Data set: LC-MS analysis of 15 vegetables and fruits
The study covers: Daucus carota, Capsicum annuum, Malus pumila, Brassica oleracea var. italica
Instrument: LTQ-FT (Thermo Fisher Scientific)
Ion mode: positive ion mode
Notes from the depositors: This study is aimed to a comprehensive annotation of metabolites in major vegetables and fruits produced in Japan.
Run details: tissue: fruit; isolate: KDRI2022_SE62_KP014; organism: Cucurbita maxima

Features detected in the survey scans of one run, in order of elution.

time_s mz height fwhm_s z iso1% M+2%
4507 476.276 2.1e6 24 1 27 5
4507 951.546 1.7e5 17 1 50 -
4568 696.416 2.9e5 24 1 37 10
4568 679.389 1.8e5 24 1 36 10
4568 355.284 1.1e5 24 1 22 -
4568 701.372 1.1e5 24 1 37 -
4568 661.379 9.9e4 24 1 36 -
4568 499.326 6.3e4 24 1 30 -
4568 717.345 5.3e4 20 1 39 -
4585 518.323 3.2e6 26 1 29 6
4585 1035.640 1.7e5 18 1 58 19
4594 190.050 6.5e4 29 1 8 -
4650 701.371 8.7e4 20 1 37 -
4653 696.416 1.9e5 24 1 39 -
4653 355.284 7.5e4 21 1 23 -
4657 679.389 1.5e5 21 1 34 11
4667 518.323 6.0e6 26 1 30 6
4667 1035.640 7.2e5 18 1 57 18
4715 478.292 1.6e6 26 1 27 5
4715 955.578 9.5e4 22 1 49 -
4715 337.273 9.1e4 26 1 20 -
4795 478.292 3.7e6 25 1 27 5
4795 955.578 3.5e5 21 1 53 16
4799 494.324 9.5e4 29 1 26 -
4850 532.348 4.8e5 23 1 30 6
4850 353.268 4.2e5 23 1 24 3
4850 497.310 3.1e5 23 1 30 6
4850 537.303 1.3e5 27 1 29 6
4850 515.321 1.1e5 20 1 28 6
4850 553.277 8.8e4 27 1 30 12
4850 1051.617 7.1e4 20 1 61 -
4860 485.287 1.9e5 100 1 27 -
4868 672.417 6.3e4 22 1 35 -
4917 537.304 7.5e4 29 1 33 19
4921 353.268 3.5e5 25 1 21 4
4921 532.348 3.2e5 25 1 26 6
4921 515.321 1.2e5 25 1 29 -
4921 1056.637 5.4e4 25 1 63 29
4926 520.339 4.3e6 29 1 29 6
4926 1039.673 3.6e5 21 1 58 19
4930 583.415 1.4e5 25 1 39 -
4934 973.626 7.6e4 21 1 55 -
4938 454.292 5.6e5 27 1 24 4
5001 341.250 6.2e4 791 - - -
5020 542.322 5.4e4 34 1 32 -
5028 520.339 7.5e6 35 1 29 5
5028 1039.672 1.2e6 25 1 58 19
5035 973.626 3.9e5 24 1 55 18
5045 454.292 4.7e6 29 1 23 4
5045 907.577 7.1e5 21 1 45 14
5049 313.273 7.1e4 29 1 19 -
5076 595.287 1.4e5 43 1 31 7
5096 480.308 1.9e5 30 1 26 4
5157 534.363 4.4e5 27 1 31 7
5157 355.284 3.2e5 27 1 23 3
5157 499.326 2.5e5 23 1 31 6
5157 539.319 1.2e5 27 1 28 5
5157 517.336 8.7e4 27 1 33 6
5157 555.292 8.7e4 27 1 33 13
5157 1055.649 7.1e4 23 1 59 -
5192 480.308 4.7e5 40 1 27 5
5233 534.363 4.2e5 24 1 32 6
5233 355.284 2.4e5 24 1 23 2
5233 517.337 9.9e4 24 1 31 6
5233 555.292 8.5e4 30 1 30 13
5233 1055.650 6.3e4 24 1 59 26
5236 539.319 1.3e5 30 1 28 5
5267 496.340 4.6e5 41 1 28 5
5437 496.339 4.2e6 52 1 28 5
5437 991.671 9.1e5 44 1 55 17
5469 1017.689 1.1e5 41 1 57 18
5474 282.279 5.7e4 32 1 21 -
5483 522.355 8.9e5 50 1 30 5
5536 536.379 1.2e5 27 1 31 5
5536 357.300 5.8e4 27 1 24 -
5622 536.379 1.0e5 26 1 28 6
5701 522.355 1.1e6 82 1 30 6
5701 1043.705 8.7e4 53 1 59 24
5710 353.268 1.5e5 25 1 23 -
5710 647.543 6.3e4 25 1 48 -
5783 353.269 1.9e5 27 1 22 2
5783 647.543 1.3e5 27 1 49 14
5864 403.233 1.4e5 22 1 21 -
5864 327.271 1.3e5 857 1 21 -
6003 649.559 8.0e4 22 1 49 15
6011 282.279 8.8e4 117 - - -
6016 328.286 6.5e4 42 1 26 -
6030 610.185 3.3e5 115 1 59 42
6030 643.588 1.6e5 22 1 53 19
6030 624.200 9.3e4 82 1 60 44
6030 937.863 8.1e4 14 1 66 -
6030 618.427 7.8e4 22 - - -
6030 639.557 7.3e4 158 - - -
6030 619.434 6.1e4 14 - - -
6030 640.563 5.6e4 151 1 53 -
6035 726.481 5.3e4 17 - - -
6045 649.559 8.5e4 17 1 52 -
6052 607.256 8.4e4 18 - - -
6063 618.427 1.6e5 23 - - -
6063 619.433 1.2e5 25 1 31 -
6076 280.263 6.1e4 18 - - -
6076 592.549 5.6e4 16 1 48 -
6093 618.427 8.8e4 22 1 64 21
6105 336.326 9.2e4 20 1 22 -
6164 666.604 3.5e5 113 1 54 19
6164 653.574 1.8e5 71 1 48 17
6164 937.864 1.3e5 14 1 76 41
6167 352.321 1.1e5 19 1 23 -
6201 599.410 4.0e5 53 - - -
6201 617.420 3.6e5 17 1 42 10
6204 616.411 1.1e5 17 - - -
6204 615.406 8.8e4 17 - - -
6220 600.416 4.7e5 40 1 42 -
6285 850.253 8.7e5 27 1 79 70
6285 864.269 7.4e5 27 1 83 72
6285 815.217 7.3e4 27 1 81 70
6285 871.180 5.3e4 24 1 73 79
6288 878.286 8.0e4 24 1 76 70
6297 282.279 1.4e5 15 - - -
